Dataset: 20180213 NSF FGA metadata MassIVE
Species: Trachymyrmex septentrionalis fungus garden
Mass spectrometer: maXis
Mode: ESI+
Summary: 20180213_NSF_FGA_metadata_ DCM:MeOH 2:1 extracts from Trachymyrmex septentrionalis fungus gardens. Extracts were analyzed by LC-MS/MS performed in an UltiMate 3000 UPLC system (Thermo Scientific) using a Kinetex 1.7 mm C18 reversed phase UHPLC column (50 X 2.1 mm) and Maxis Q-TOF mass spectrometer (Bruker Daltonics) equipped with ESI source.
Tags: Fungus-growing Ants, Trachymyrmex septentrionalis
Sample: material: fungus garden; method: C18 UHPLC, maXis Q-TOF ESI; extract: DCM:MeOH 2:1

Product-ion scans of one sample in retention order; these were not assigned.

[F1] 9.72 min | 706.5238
>50% | 706.525
15-50% | 482.272, 594.399
<15% | 120.972, 135.152, 143.078, 147.077, 159.128, 177.096, 178.899, 184.096, 193.111, 265.173, 288.119, 306.092, 334.128, 362.185, 484.319, 548.401, 550.422, 551.495, 705.001

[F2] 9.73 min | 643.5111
>50% | 177.087, 193.119
15-50% | 337.232, 497.370
<15% | 132.103, 177.147, 178.089, 194.121, 194.849, 209.154, 223.097, 319.219, 338.229, 351.264, 353.253, 366.194, 367.328, 498.388, 520.175, 628.465, 641.505, 643.514

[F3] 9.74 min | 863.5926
>50% | 863.589
15-50% | 311.121
<15% | 130.091, 197.079, 241.167, 248.099, 283.119, 287.151, 293.111, 313.126, 367.179, 575.247, 649.480, 662.603, 682.664, 761.591, 762.603, 803.538, 803.570, 805.492, 861.590, 861.658

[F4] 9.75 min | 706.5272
>50% | 706.527
15-50% | 109.097, 365.217, 551.416, 594.404, 594.448, 596.404
<15% | 134.047, 146.970, 169.123, 176.106, 177.085, 332.265, 348.180, 372.161, 372.194, 390.185, 433.306, 577.394, 686.499, 703.515, 704.564

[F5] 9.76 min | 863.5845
>50% | 863.584
15-50% | 177.059, 293.102, 311.102, 311.127, 435.306, 761.605, 801.548, 803.567
<15% | 195.059, 205.078, 273.054, 279.128, 281.101, 291.093, 329.128, 537.336, 635.352, 645.430, 681.639, 860.901, 861.687

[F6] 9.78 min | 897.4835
>50% | 563.222, 675.355
15-50% | 107.046, 163.114, 205.121, 415.178, 564.217, 619.285, 620.312, 621.305
<15% | 149.059, 213.086, 416.162, 513.248, 527.303, 533.247, 565.231, 620.244, 676.340, 711.245, 731.377, 733.422

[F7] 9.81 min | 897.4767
>50% | 163.108, 563.224, 564.223, 619.294, 675.344, 675.372
15-50% | 415.163, 471.244, 620.287, 621.307, 676.364
<15% | 107.049, 147.083, 205.122, 219.174, 362.154, 416.165, 468.343, 563.146, 565.208, 731.399, 823.360

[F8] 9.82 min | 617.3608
>50% | 219.170
15-50% | 333.119, 336.133, 351.124, 352.123, 433.151, 570.308, 615.444, 615.496
<15% | 174.994, 203.138, 208.965, 220.177, 260.986, 320.133, 321.235, 322.194, 477.775, 501.376, 517.195, 552.273, 614.537

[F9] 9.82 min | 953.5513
>50% | 563.226, 619.288
15-50% | 163.112, 415.176, 457.187, 565.236, 675.352, 676.368, 731.412, 732.427
<15% | 107.050, 397.101, 407.195, 478.962, 562.659, 564.224, 569.300, 620.298, 621.283, 711.271, 712.280, 767.351

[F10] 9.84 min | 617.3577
>50% | 219.179, 220.179
15-50% | 145.025, 167.991, 205.131, 285.255, 317.069, 319.220, 336.118, 351.118, 363.232, 448.230, 473.160, 477.197, 477.261, 540.001, 562.790, 614.508, 614.541, 615.511, 615.556
<15% | 163.114

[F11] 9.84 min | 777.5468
>50% | 777.554
15-50% | 107.081, 717.540, 775.537
<15% | 161.130, 193.059, 196.035, 223.098, 267.086, 282.078, 285.100, 287.150, 493.300, 536.964, 549.319, 551.269, 552.299, 612.434, 632.306, 664.396, 715.544, 721.535

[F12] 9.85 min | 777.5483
>50% | 777.537
15-50% | 267.086, 285.102, 717.534
<15% | 120.961, 133.058, 239.088, 257.096, 268.071, 277.152, 283.068, 303.136, 342.036, 356.067, 494.324, 605.403, 663.394, 665.406, 668.354, 719.540, 775.530, 775.630

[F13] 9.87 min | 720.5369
>50% | 608.422, 720.535
15-50% | 123.115, 195.009, 234.164, 262.146, 278.138, 340.163, 351.173, 372.271, 392.281, 452.308, 496.293, 524.465, 548.389, 564.427, 609.412, 610.411, 718.595
<15% | 324.136, 490.565, 502.403

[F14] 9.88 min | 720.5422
>50% | 496.293, 608.415, 720.546
15-50% | 195.000, 278.138, 324.143, 436.267, 452.292, 497.295, 609.426
<15% | 281.142, 325.152, 384.161, 390.271, 392.284, 454.270, 548.402, 549.389, 564.432, 566.408, 568.414, 610.417

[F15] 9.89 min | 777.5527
>50% | 777.547
15-50% | 267.088, 775.527
<15% | 115.054, 149.136, 159.088, 205.093, 221.093, 239.096, 249.083, 265.074, 284.976, 285.095, 347.271, 355.084, 363.242, 391.258, 391.287, 408.810, 458.401, 718.546, 735.492

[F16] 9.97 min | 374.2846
>50% | 374.289
<15% | 129.072, 149.023, 150.034, 162.039, 258.894, 317.169

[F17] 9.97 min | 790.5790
>50% | 787.574, 790.583
15-50% | 678.480, 786.566, 788.584
<15% | 113.056, 125.092, 153.139, 293.074, 318.208, 348.196, 361.248, 393.192, 547.357, 563.324, 571.381, 576.362, 619.425, 676.602, 679.466, 687.519, 788.634

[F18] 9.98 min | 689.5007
>50% | 689.496
15-50% | 577.376
<15% | 121.099, 168.059, 187.112, 249.106, 250.200, 259.217, 281.094, 296.934, 343.208, 405.265, 409.161, 448.239, 461.436, 465.247, 578.370, 579.370, 632.480, 633.443, 634.444, 686.495

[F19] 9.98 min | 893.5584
>50% | 539.245
15-50% | 540.252
<15% | 256.098, 356.081, 362.174, 380.160, 417.195, 418.164, 421.235, 493.341, 507.101, 541.261, 611.302, 615.209, 615.270, 616.231, 617.274, 647.301, 659.530, 838.629, 890.670, 891.613

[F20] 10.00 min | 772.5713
>50% | 772.570
15-50% | 207.138, 335.218, 391.284
<15% | 151.081, 194.137, 195.002, 207.111, 317.154, 322.222, 336.146, 336.227, 375.161, 392.292, 575.381, 575.426, 622.060, 689.459, 744.526, 752.563, 769.512, 770.528

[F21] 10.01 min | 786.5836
>50% | 786.588
<15% | 195.000, 197.116, 219.176, 224.093, 225.119, 262.245, 279.089, 299.249, 377.324, 561.351, 562.330, 563.222, 564.334, 575.504, 613.454, 619.272, 672.433, 673.453, 674.470, 784.484, 784.567

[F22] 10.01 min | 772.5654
>50% | 335.219, 391.281, 519.374, 772.568
15-50% | 157.097, 159.118, 166.100, 179.102, 184.070, 207.132, 208.208, 213.079, 222.163, 254.158, 346.190, 497.330, 551.491, 616.295, 756.524, 769.587, 770.515, 770.742

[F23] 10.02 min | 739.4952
>50% | 739.489
<15% | 109.100, 120.961, 160.114, 197.088, 203.197, 250.147, 259.226, 281.286, 283.094, 309.170, 409.286, 457.257, 699.541, 718.603, 735.439, 735.614, 736.256, 736.476, 736.580, 737.452, 737.536

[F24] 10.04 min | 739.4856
>50% | 739.493
<15% | 183.111, 185.112, 198.975, 234.123, 257.221, 279.160, 297.167, 300.093, 377.319, 391.266, 411.014, 433.221, 521.372, 521.400, 522.386, 539.391, 551.495, 675.559, 736.445, 736.549, 737.599

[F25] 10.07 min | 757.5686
>50% | 757.580
<15% | 117.074, 215.014, 276.124, 277.237, 375.285, 379.284, 411.708, 432.256, 433.231, 462.385, 469.206, 471.318, 500.358, 515.377, 543.381, 624.603, 645.458, 645.517, 646.447, 691.479, 719.528

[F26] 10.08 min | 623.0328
>50% | 540.005, 623.029
15-50% | 455.980, 475.991, 477.989, 558.008
<15% | 269.939, 289.942, 329.959, 331.954, 351.959, 352.962, 373.968, 393.976, 411.980, 413.983, 414.044, 414.972, 457.973, 477.001, 493.997, 541.009

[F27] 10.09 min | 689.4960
>50% | 689.498
15-50% | 465.244, 577.373
<15% | 117.960, 147.113, 173.080, 246.935, 273.243, 329.977, 353.115, 363.171, 383.081, 403.251, 465.294, 466.251, 578.378, 579.392, 580.386, 631.624, 647.419, 686.147, 686.809

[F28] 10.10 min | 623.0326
>50% | 540.006, 623.031
15-50% | 393.967, 455.992, 475.995, 477.992, 558.019
<15% | 247.927, 290.929, 309.946, 331.951, 333.947, 349.959, 351.961, 352.945, 373.956, 413.969, 414.955, 415.979, 416.955, 495.999, 559.023

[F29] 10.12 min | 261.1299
>50% | 261.129
15-50% | 184.104, 215.893
<15% | 220.169

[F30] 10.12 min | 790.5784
>50% | 135.115, 548.403, 678.464, 787.626, 788.596
15-50% | 193.090, 195.008, 263.096, 305.140, 325.223, 349.177, 381.263, 438.249, 481.293, 509.220, 549.408, 678.425, 678.515, 679.480, 703.574, 786.610, 787.562

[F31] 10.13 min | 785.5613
>50% | 195.007, 305.179, 331.116, 379.261, 465.305, 487.314, 503.328, 541.470, 545.324, 597.470, 673.438, 674.469, 685.510, 782.863, 783.507, 783.617, 783.875
15-50% | 171.067, 176.996, 233.202, 279.082, 783.574

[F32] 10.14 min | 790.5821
>50% | 790.581
15-50% | 678.456
<15% | 136.111, 171.115, 184.091, 205.146, 282.108, 299.115, 366.043, 431.280, 508.425, 545.062, 548.385, 549.395, 577.300, 679.459, 731.560, 786.547, 786.600, 787.551, 787.593, 788.559

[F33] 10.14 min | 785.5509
>50% | 126.128, 171.102, 175.131, 195.009, 242.146, 244.162, 297.087, 449.224, 471.344, 540.316, 569.462, 575.397, 575.529, 602.487, 620.966, 671.446, 697.247, 713.552, 721.525, 739.656, 767.549, 783.667

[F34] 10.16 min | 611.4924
>50% | 333.200
<15% | 109.099, 161.096, 251.130, 259.222, 265.053, 318.205, 327.305, 329.100, 334.204, 335.184, 344.316, 345.297, 347.964, 391.196, 424.251, 471.723, 581.516, 608.282, 608.455, 609.447, 609.670

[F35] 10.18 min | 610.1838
>50% | 333.201, 355.065, 356.066
15-50% | 147.064, 149.045, 225.041, 239.093, 240.096, 266.998, 281.052, 285.010, 287.005, 299.060, 300.066, 357.068, 358.058, 419.007
<15% | 95.088, 167.050, 223.080, 344.974, 416.026

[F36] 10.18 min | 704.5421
>50% | 286.145, 304.156, 350.154
15-50% | 162.912, 190.122, 245.115, 245.152, 249.113, 281.146, 287.153, 322.162, 323.155, 323.191, 325.196, 434.294, 435.299, 436.294, 462.295, 480.313, 575.381, 645.505, 645.646

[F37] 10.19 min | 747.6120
>50% | 195.002, 747.614
15-50% | 745.605
<15% | 117.957, 119.955, 190.139, 196.005, 274.863, 293.178, 301.298, 330.140, 407.338, 429.285, 519.359, 551.498, 573.441, 579.352, 661.982, 743.538, 744.192, 744.836, 745.524

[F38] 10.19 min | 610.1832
>50% | 285.007, 355.068
15-50% | 149.044, 167.053, 221.084, 239.092, 266.993, 281.050, 299.062, 356.065, 357.064, 400.985, 401.982, 418.986
<15% | 240.093, 283.045, 285.998, 287.000, 415.032, 417.028, 607.542, 608.585

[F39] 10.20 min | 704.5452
>50% | 286.145, 304.153, 322.168, 434.300
15-50% | 163.150, 190.126, 229.119, 245.119, 276.161, 287.141, 305.153, 323.176, 350.133, 350.158, 351.178, 435.301, 462.286, 463.291, 480.274, 592.420, 593.411, 701.530

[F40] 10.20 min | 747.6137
>50% | 195.002, 747.612
<15% | 95.084, 119.951, 158.986, 176.995, 196.003, 233.145, 255.212, 311.167, 337.145, 349.303, 393.167, 394.295, 521.281, 551.505, 552.505, 573.483, 633.453, 745.155, 745.502, 745.547

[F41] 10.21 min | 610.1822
>50% | 355.068
15-50% | 239.097, 266.998, 281.049, 285.009, 285.996, 299.059, 357.059
<15% | 161.127, 167.055, 223.073, 267.988, 277.038, 326.970, 335.222, 344.977, 356.063, 356.092, 399.008, 400.978, 419.000, 531.215

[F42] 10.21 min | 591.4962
>50% | 591.496
15-50% | 335.254, 589.480
<15% | 117.954, 164.920, 167.999, 185.009, 215.048, 217.097, 279.230, 293.046, 304.130, 315.135, 332.322, 423.168, 449.295, 472.419, 490.432, 588.506, 588.553, 589.326, 589.543

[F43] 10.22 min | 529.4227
>50% | 497.396, 529.419
15-50% | 498.392
<15% | 104.064, 107.079, 181.088, 205.010, 233.066, 235.172, 258.853, 284.086, 301.131, 317.971, 352.700, 379.246, 412.983, 485.074, 497.136, 515.408, 526.530

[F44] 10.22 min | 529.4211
>50% | 497.389, 529.415
15-50% | 117.963, 498.401, 499.402, 527.531
<15% | 135.081, 181.043, 190.084, 208.046, 217.041, 253.134, 295.189, 307.129, 350.106, 366.228, 372.158, 392.974, 465.245, 481.241, 497.474, 498.455

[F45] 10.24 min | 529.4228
>50% | 497.399, 498.398
15-50% | 205.013, 213.021, 216.030, 226.860, 243.205, 262.991, 346.988, 427.987, 497.446, 499.405, 500.417, 527.438
<15% | 409.752

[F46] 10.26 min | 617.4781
>50% | 116.961, 128.959, 171.030, 172.126, 178.099, 257.247, 307.084, 433.316, 482.970, 499.378, 505.346, 540.015, 557.885, 585.512, 615.153, 615.484, 617.485
15-50% | 165.055, 289.954, 292.201, 559.478, 614.412

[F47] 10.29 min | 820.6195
>50% | 820.623
15-50% | 818.656
<15% | 153.126, 208.176, 248.150, 321.224, 437.194, 509.181, 525.133, 535.355, 555.214, 574.329, 613.467, 677.430, 715.958, 775.387, 778.996, 806.554, 816.551, 816.681, 817.634, 818.096

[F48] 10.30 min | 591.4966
>50% | 591.493
15-50% | 174.129, 193.127, 333.242, 449.281, 460.002, 589.497
<15% | 156.993, 210.004, 219.151, 221.016, 227.120, 263.060, 310.102, 335.256, 339.228, 379.075, 495.257, 548.577, 588.362, 588.882, 589.441

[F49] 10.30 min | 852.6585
>50% | 852.663
15-50% | 848.617, 851.071
<15% | 119.954, 191.187, 198.974, 283.027, 297.065, 311.151, 321.153, 362.263, 369.195, 406.268, 407.156, 488.445, 583.135, 593.008, 601.530, 739.479, 767.505, 849.736, 850.769

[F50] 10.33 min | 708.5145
>50% | 495.277, 551.337, 607.395
15-50% | 439.210, 496.272, 552.309, 552.349, 608.401, 609.387, 663.443, 663.475, 664.449
<15% | 279.122, 432.362, 553.334, 629.013, 665.485, 666.483, 668.561, 705.593, 706.424, 706.604

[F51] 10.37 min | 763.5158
>50% | 101.071
<15% | 98.072, 102.076, 102.129, 159.114, 226.093, 299.264, 316.997, 442.354, 475.145, 592.264, 607.400, 609.274, 649.412, 664.277, 664.318, 665.314, 686.437, 695.595, 760.565, 761.628, 761.936

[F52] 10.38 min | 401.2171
>50% | 352.677, 353.678
15-50% | 353.180, 354.176
<15% | 115.965, 127.953, 147.115, 161.959, 248.089, 257.956, 264.108, 274.092, 275.050, 278.089, 293.084, 317.132, 329.983, 345.171, 354.664, 355.169, 356.120, 379.700

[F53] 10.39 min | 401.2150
>50% | 352.678, 353.175, 353.680
15-50% | 115.967, 116.952, 118.971, 147.114, 175.095, 246.089, 248.076, 264.044, 264.100, 266.110, 326.143, 337.981, 345.660, 349.987, 354.182
<15% | 117.957, 252.053, 258.058, 393.199

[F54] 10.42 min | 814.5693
>50% | 814.560
15-50% | 126.101, 150.100, 151.121, 152.080, 153.121, 266.073, 415.242, 489.479, 685.445, 811.597, 812.621
<15% | 149.100, 151.032, 243.031, 377.328, 607.372, 687.521, 748.404, 748.554, 756.572, 777.595

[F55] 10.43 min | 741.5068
>50% | 194.999, 741.505
15-50% | 124.077, 253.213, 594.454, 685.434, 739.174
<15% | 154.071, 158.961, 198.970, 216.986, 283.147, 352.236, 417.378, 571.480, 573.495, 601.509, 609.302, 629.490, 643.471, 681.274, 739.377

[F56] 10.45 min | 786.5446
>50% | 124.086
15-50% | 123.089, 195.006, 784.130, 786.539
<15% | 112.045, 125.080, 126.098, 161.126, 178.047, 271.129, 293.138, 386.969, 441.283, 551.318, 607.382, 608.381, 679.554, 685.453, 720.685, 739.441, 784.224

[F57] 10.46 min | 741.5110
>50% | 741.505
15-50% | 195.001, 198.974, 685.429
<15% | 125.050, 146.975, 147.117, 179.169, 185.085, 195.045, 273.137, 282.131, 354.229, 423.179, 462.205, 537.478, 551.490, 581.439, 738.314, 739.433, 739.490, 739.521

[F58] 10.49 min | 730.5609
>50% | 686.440, 687.445
15-50% | 195.002, 433.303, 434.300, 685.428
<15% | 109.093, 155.076, 174.155, 249.111, 280.139, 317.227, 337.165, 346.268, 380.388, 671.509, 686.329, 688.407, 711.576, 726.602, 727.501, 728.479

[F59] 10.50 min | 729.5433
>50% | 685.437, 686.441
15-50% | 433.304, 687.442, 729.540
<15% | 151.032, 187.117, 195.007, 229.041, 280.135, 319.221, 428.278, 434.318, 559.468, 622.400, 686.623, 686.786, 688.138, 688.449, 699.365, 704.990, 727.482

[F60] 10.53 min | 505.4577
>50% | 505.462
15-50% | 255.233, 399.237, 417.432, 503.298
<15% | 117.958, 180.994, 190.125, 258.878, 272.049, 447.014, 503.256, 503.380

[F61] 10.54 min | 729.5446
>50% | 433.304, 685.438, 686.444
15-50% | 434.315, 687.436, 727.493
<15% | 135.969, 195.002, 207.097, 328.892, 430.301, 433.230, 433.383, 464.333, 496.023, 506.457, 674.562, 686.379, 688.440, 711.542, 711.612, 727.428

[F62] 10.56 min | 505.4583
>50% | 505.458
<15% | 169.005, 205.126, 217.011, 249.056, 250.089, 304.203, 321.000, 323.155, 427.142, 435.226, 459.282, 486.926, 503.275, 503.426

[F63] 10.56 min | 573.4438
>50% | 505.456
15-50% | 506.448
<15% | 194.047, 222.040, 272.961, 291.940, 400.008, 423.136, 427.308, 431.177, 472.418, 506.391, 507.471, 511.372, 521.523, 524.949, 552.423, 570.531, 570.582
